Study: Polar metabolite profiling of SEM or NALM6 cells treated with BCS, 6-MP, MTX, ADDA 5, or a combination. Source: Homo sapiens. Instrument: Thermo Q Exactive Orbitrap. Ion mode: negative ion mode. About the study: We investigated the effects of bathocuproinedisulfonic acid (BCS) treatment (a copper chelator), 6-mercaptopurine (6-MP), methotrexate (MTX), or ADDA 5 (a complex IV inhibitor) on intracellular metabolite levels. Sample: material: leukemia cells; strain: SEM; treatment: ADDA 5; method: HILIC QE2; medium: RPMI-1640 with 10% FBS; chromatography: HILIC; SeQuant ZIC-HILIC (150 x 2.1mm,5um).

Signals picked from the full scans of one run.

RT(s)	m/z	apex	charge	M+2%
568	391.088	4.3e5	1	-
568	389.084	3.7e5	-	-
568	121.042	3.7e5	-	-
568	324.065	3.3e5	-	-
568	260.992	3.1e5	-	-
568	248.078	2.6e5	-	-
568	248.049	2.3e5	-	-
568	496.094	2.2e5	-	-
568	426.955	2.1e5	-	-
568	288.084	2.0e5	-	-
568	229.036	1.9e5	-	-
568	513.121	1.9e5	-	-
568	589.099	1.8e5	-	-
568	372.030	1.7e5	-	-
568	337.079	1.6e5	-	-
570	175.003	7.0e5	-	-
570	290.990	5.9e5	-	-
570	351.042	3.8e5	-	-
570	123.010	3.0e5	-	-
570	318.048	2.5e5	-	-
570	290.088	1.7e5	-	-
570	232.047	1.6e5	-	-
570	299.053	1.5e5	-	-
570	431.064	1.5e5	-	-
570	353.054	1.4e5	-	-
570	360.027	1.4e5	-	-
571	394.052	2.8e5	-	-
571	247.046	1.6e6	-	-
571	321.046	1.5e6	1	-
571	272.089	8.6e5	-	-
571	392.052	6.7e5	-	-
571	183.030	4.9e5	-	-
571	293.051	4.2e5	-	-
571	392.064	4.0e5	1	-
571	213.982	3.3e5	-	-
571	259.046	3.3e5	-	-
571	477.069	3.3e5	-	-
571	489.069	3.1e5	-	-
571	389.034	3.0e5	-	-
571	226.019	2.7e5	-	-
